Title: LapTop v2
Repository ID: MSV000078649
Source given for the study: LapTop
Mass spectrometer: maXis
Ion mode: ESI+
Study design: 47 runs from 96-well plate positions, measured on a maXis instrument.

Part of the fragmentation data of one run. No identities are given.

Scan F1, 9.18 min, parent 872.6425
Dominant (> 30 %) | 157.9672	199.1275	226.9505	243.9440	265.9690	297.0328	314.2012	333.9474	362.9164	391.9032	395.9171	401.9392	416.2973	430.9109	469.9195	490.2371	498.9079	539.3629	566.8957	587.3578	605.8995	627.4338	643.4092	665.4307	668.9030	733.4925	734.3564	830.5244	834.8856	848.1014	868.5882	868.6346	869.6137	870.5423	870.6414	870.8707

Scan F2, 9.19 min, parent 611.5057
Dominant (> 30 %) | 139.0712	215.1228	217.1049	251.1809	255.2344	268.1657	290.1433	311.9318	323.1969	325.1267	329.1767	329.2008	329.2561	330.2166	337.1511	344.2941	353.9359	361.0496	413.9837	419.1627	430.3800	435.2659	544.3112	574.3994	580.9186	589.3897	589.7418	597.0034	608.3973	608.4470	608.9277	609.3247	609.4196	609.5023	609.7623	609.9243

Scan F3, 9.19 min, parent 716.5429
Dominant (> 30 %) | 158.9653	173.1535	429.2770	713.5461	714.5489
Intermediate (10–30 %) | 97.1043	115.1112	115.1337	117.0919	174.1554	178.1168	186.1298	214.1570	226.9500	232.8817	233.1823	237.1160	265.9579	270.9801	328.2393	336.9357	387.2675	397.2775	402.2614	443.2890	443.8586	459.3376	483.3137	504.4011	509.2810	526.6733	590.4088	647.4458	647.5239	681.9628	716.5327

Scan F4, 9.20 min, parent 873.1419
Dominant (> 30 %) | 226.9532	265.9616	362.9240	430.9129	469.9244	634.8768	864.9690	869.6036	869.6628	870.6038	870.6457	871.6375
Intermediate (10–30 %) | 59.9623	129.9851	197.9711	203.0305	220.1131	249.1589	284.9978	302.1895	351.2070	352.9533	363.1693	406.3365	459.2702	498.9176	529.3107	561.3875	570.7126	599.4120	658.9074	735.6172	844.1232	844.6721	868.5789	870.2642

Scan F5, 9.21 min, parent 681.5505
Dominant (> 30 %) | 401.2296
Intermediate (10–30 %) | 239.1263	402.2362	677.5255	679.4821	679.5324
Minor (≤ 10 %) | 94.0928	129.9831	158.9688	167.0162	168.2031	181.0244	215.1903	236.9878	257.2722	279.1531	287.1672	302.2206	327.2282	345.2030	353.2634	363.1693	373.9271	399.2145	402.2758	445.2724	448.2988	478.1261	519.9143	549.4462	626.3146	628.4813	631.5610	678.4941	679.3958	679.6680

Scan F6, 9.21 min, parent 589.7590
Dominant (> 30 %) | 90.9729	158.9588	216.9295	217.0818	221.1173	268.7396	306.1850	308.3113	320.8519	330.1268	347.2233	365.1361	377.2917	416.0627	458.9762	473.3895	476.2061	545.4169	587.4162	587.5437
Intermediate (10–30 %) | 159.8677	164.9155	207.1370	226.9516	302.2448	404.9227	531.0461	572.4765

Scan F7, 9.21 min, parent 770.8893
Dominant (> 30 %) | 226.9516	362.9251	430.9128	498.8994
Intermediate (10–30 %) | 152.9738	158.9655	187.9932	188.0723	265.9660	294.9395	357.2514	375.6750	485.2742	517.1973	554.3749	566.8901	611.4783	625.9265	633.5215	690.4969	729.7285	734.5066	736.5212	767.1608	767.5540	767.6103	768.6857	768.8436	769.0355	770.8997
Minor (≤ 10 %) | 190.1698	380.2059	485.3277	515.3402	712.4751	767.8439

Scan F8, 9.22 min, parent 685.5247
Dominant (> 30 %) | 401.2290	402.2344
Intermediate (10–30 %) | 129.9897	403.2355	431.2723	639.5171	681.5378	681.9849	682.5299
Minor (≤ 10 %) | 132.9561	158.9679	184.0982	211.0303	226.1251	235.7801	239.1602	251.0932	299.1586	301.3225	314.2688	401.1313	430.2942	431.3447	545.8629	572.4421	619.3765	619.4458	654.9727	667.1721	667.4855	682.9802	683.5424	683.9781

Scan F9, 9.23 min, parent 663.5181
Dominant (> 30 %) | 226.9495	239.1243	239.8988	365.1443	595.4666	660.5032	661.4816
Intermediate (10–30 %) | 80.8989	149.1343	158.9696	190.0519	200.9758	203.1779	239.0956	254.1400	268.8799	293.1902	319.2591	341.3198	351.1772	371.2518	375.2088	441.3660	525.3745	535.3764	609.3559	646.5112	661.7979

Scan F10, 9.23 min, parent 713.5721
Dominant (> 30 %) | 60.9674	119.0914	138.0252	158.9637	162.1082	187.1054	207.0798	226.9508	265.9629	311.1251	334.1824	338.1127	343.1629	345.1510	369.2557	371.0794	371.2344	378.9042	381.2963	401.2231	403.2172	403.2467	407.1628	429.2629	431.2725	447.9074	459.8757	567.4158	614.4423	627.4245	657.3516	666.7991	671.3443	711.5187	711.5704	712.0238

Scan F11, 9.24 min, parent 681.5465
Dominant (> 30 %) | 226.9465	401.2289	678.5131	679.4733	679.4922	679.5419
Intermediate (10–30 %) | 48.0177	75.9440	178.0721	217.1111	221.9758	243.9538	251.1593	265.9493	269.0820	269.9406	271.0134	305.9763	367.2623	410.2382	547.2623	577.5312	608.3598	615.4805	617.9520	635.4652	635.6958	646.4000	647.4672	648.4240	658.4941	678.5720	679.9917

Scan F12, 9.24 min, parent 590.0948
Dominant (> 30 %) | 119.1022	149.0226	227.9529	251.1373	261.1382	282.9536	303.1950	307.0242	310.3153	366.2760	394.3129	399.1770	417.0084	436.8239	454.8362	456.9124	521.4178	523.3435	573.4477	583.9336	585.7996	586.3925	586.4526	586.5314	587.3796	587.4617	587.5420	588.4033	588.4466

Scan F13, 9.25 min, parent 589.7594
Dominant (> 30 %) | 261.1443	263.1677	270.9703	279.0230	352.1797	375.3506	432.3418	436.3619	521.4172	571.4958	586.4216	587.4178	587.4622	587.5407	587.8961	588.0627
Intermediate (10–30 %) | 369.1429	586.3232

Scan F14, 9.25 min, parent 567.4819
Dominant (> 30 %) | 158.9629	226.9525	499.3714
Intermediate (10–30 %) | 94.8832	121.1136	123.8845	159.9730	160.9756	226.8998	226.9208	227.9614	229.1941	237.9741	283.2810	295.1098	313.3769	321.1374	347.1338	350.2009	362.9438	373.9880	391.0493	395.3079	482.3218	500.3817	526.2033	564.3824	564.4769	564.6234	565.3308	565.4207	565.4695	565.8762	565.9614

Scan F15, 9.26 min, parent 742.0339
Dominant (> 30 %) | 135.0021	200.9520	216.9262	226.9523	265.9612	294.9412	324.3347	401.9366	430.9168	435.2825	445.2926	469.9224	485.3165	487.2986	499.3892	537.9137	622.7651	671.4924	712.9995	738.4665	738.5897	739.5162	739.5416	739.5574	740.0229	740.5020
Intermediate (10–30 %) | 191.0260	245.0759	301.1494	361.9154	411.3619	491.9248	563.4539	705.4866	738.8178	739.7586

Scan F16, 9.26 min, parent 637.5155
Dominant (> 30 %) | 158.9629	226.9525
Intermediate (10–30 %) | 83.0177	137.1758	147.1324	181.0937	209.0788	227.9494	228.0485	264.2398	265.9649	271.7106	275.0611	284.2625	287.1870	294.9466	299.1236	307.9512	311.3034	321.1302	366.8197	401.9423	499.3805	531.4440	545.3231	571.3798	634.4418	634.4971	635.1983	635.4937	635.5116
Minor (≤ 10 %) | 393.4479	515.3799	528.4409	589.3966

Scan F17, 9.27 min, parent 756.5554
Dominant (> 30 %) | 84.9128	119.0846	155.1084	158.9648	226.9504	366.1420	430.9189	459.2267	488.3234	616.5722	688.4694	690.9136	704.9667	715.4971	719.9918	727.5123	728.0256	733.6484	738.5798	753.5237	753.5436	753.5881	754.0189	754.2701	754.5233	754.5969
Intermediate (10–30 %) | 216.9320	266.9653	302.1785	385.7545	423.2683	512.3505	569.9896	672.4201	732.4854	753.5627

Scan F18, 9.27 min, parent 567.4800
Dominant (> 30 %) | 158.9652	226.9529	259.1535	499.3711	500.3730
Intermediate (10–30 %) | 87.0016	90.9869	128.9305	129.9939	182.9986	188.1455	192.7725	199.0937	263.2386	267.1538	271.8974	294.9457	307.2605	308.1535	325.0871	331.2074	362.9147	363.0435	363.3202	396.3206	429.3243	435.3156	499.4290	539.1180	563.8627	564.4342	564.4709	564.6657	565.3322	565.3982	565.4847

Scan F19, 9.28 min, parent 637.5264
Dominant (> 30 %) | 226.9514	499.3811	635.4482
Intermediate (10–30 %) | 129.9845	140.9088	149.1315	150.1240	158.9639	160.9680	169.9715	195.1015	197.9656	216.9261	218.8546	267.1505	283.2742	284.9905	300.0322	311.3122	312.1846	347.0262	362.9337	384.2718	385.2470	423.3337	438.2747	507.2230	589.4764	601.4427	604.9152	605.2870	633.9458	634.4516	634.4888	634.9225

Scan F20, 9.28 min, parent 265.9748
Dominant (> 30 %) | 63.0263	128.9689	129.9894	132.9856	141.0481	152.9760	198.9899	206.0961	220.7976	221.8805	229.8357	242.8668	249.0988	249.1463	252.0388	252.8620	261.9432	263.1644	264.0749	264.1751

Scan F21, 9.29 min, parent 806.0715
Dominant (> 30 %) | 226.9511	362.9320	469.9090	783.8755	803.5561
Intermediate (10–30 %) | 128.9305	158.9643	167.1161	190.8968	219.0577	243.9471	265.9603	281.1862	283.2876	295.9507	352.0042	365.1533	401.9373	417.1659	430.9062	446.3632	461.3471	529.4469	566.8962	605.8854	607.9612	757.0319	783.5494	784.0616	784.2170	784.5583	789.1090	789.5168	801.4015	803.2346	804.5576

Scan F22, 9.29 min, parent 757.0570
Dominant (> 30 %) | 226.9436	727.5117	753.5979	755.5283
Intermediate (10–30 %) | 161.1169	211.1889	265.9620	281.9505	337.1073	362.9240	481.3702	498.9061	597.0520	621.4462	626.4578	636.7881	678.7832	690.5323	693.3622	710.4583	712.3907	713.7272	714.9124	726.5828	731.1247	734.5054	742.7581	743.2514	749.1934	753.5211	753.7352	754.4988	754.5571

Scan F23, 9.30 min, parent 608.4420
Dominant (> 30 %) | 129.9884	135.0068	148.0867	158.9655	180.9492	183.1305	200.9585	225.8795	226.9547	265.9654	283.1706	291.1536	312.3147	337.1073	340.3720	390.6837	404.1861	405.9230	419.3092	469.0073	472.3768	512.3552	541.1979	548.4389	589.3976	589.7321	590.0562	590.0948	605.4756

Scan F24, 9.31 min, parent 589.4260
Dominant (> 30 %) | 156.1678	158.9535	225.1449	226.9488	235.0200	261.1425	265.9522	289.2497	305.2075	320.8577	320.9557	350.9679	365.1420	366.1497	474.3127	520.9932	525.2681	531.3615	531.5082	548.3784	565.7202	574.2088	585.9063	586.4233	586.8987	587.4018	587.4628	587.6530	587.7253	587.9247

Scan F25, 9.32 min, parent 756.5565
Dominant (> 30 %) | 226.9536	265.9630	617.4828	725.4800	727.5025	752.5638	753.5668
Intermediate (10–30 %) | 407.2743	431.2715	471.2909	519.4056	541.3505	621.4653	628.6297	643.5306	702.9883	719.4929	735.0605	743.1537	744.2980	752.9764	753.0387	754.4927	754.5300	754.5823	754.7625	755.0104

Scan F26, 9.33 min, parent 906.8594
Dominant (> 30 %) | 226.9519	265.9640	362.9226	430.9081	498.9011	566.9008	634.8683	872.6147	873.1146	873.6168	902.6633	903.6759	904.6655
Intermediate (10–30 %) | 117.0040	223.0966	261.0525	321.1516	325.9806	431.9172	458.8220	469.9252	587.4119	634.3666	703.8810	720.8424	756.5184	830.8738	834.0065	835.0234	852.5723	869.2597	871.9059	902.7100	904.7700	904.8437	904.9435

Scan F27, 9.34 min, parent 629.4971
Dominant (> 30 %) | 317.1716
Intermediate (10–30 %) | 345.2091	347.2113
Minor (≤ 10 %) | 84.9897	107.9662	129.9922	141.9256	156.0907	158.9684	199.9982	226.9490	245.2502	265.2298	273.1810	283.1838	288.9520	301.2907	303.1853	318.1779	318.2146	321.2085	335.2986	461.3641	471.3787	502.4109	522.4601	546.7308	558.4782	559.3519	563.4094	585.5287	627.4127	627.5729

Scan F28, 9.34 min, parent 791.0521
Dominant (> 30 %) | 756.5276	757.0311	757.5257
Intermediate (10–30 %) | 226.9558	227.9523	267.1700	758.0251	759.0416	787.5814	788.5771	788.6774	789.5382
Minor (≤ 10 %) | 158.9627	174.1528	237.1128	316.9849	363.3353	388.8580	413.2272	430.9211	469.9249	513.3469	534.8508	547.4518	585.8463	649.9222	673.8698	719.4804	726.9952	757.4355	757.6179	757.8287	758.5286	778.0204	787.1773	791.0598

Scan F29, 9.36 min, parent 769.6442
Dominant (> 30 %) | 226.9524	262.2477	362.9236	430.9141
Intermediate (10–30 %) | 158.9692	233.1184	237.1100	237.2659	263.2547	265.9620	289.9095	294.9374	364.9424	433.2890	461.2488	485.2853	487.3044	489.2994	489.3346	498.8982	557.8580	590.5410	634.5467	699.5335	706.6625	725.1733	725.4893	744.8350	752.6010	765.3866	766.5203	766.8177	767.5410	767.5993	767.7541	768.0527

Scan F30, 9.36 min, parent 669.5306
Dominant (> 30 %) | 158.9621	226.9537	239.1294	667.1276	667.4709
Intermediate (10–30 %) | 56.0684	129.9864	161.0202	207.1023	227.9516	227.9855	231.0886	252.8808	265.9652	275.1567	283.2676	284.2644	311.2936	329.1623	333.2082	345.2098	347.2079	361.2461	375.2188	385.2268	400.2139	408.7606	411.2772	447.8813	623.4055	626.4429	666.7811	667.5267	667.5368	667.7908
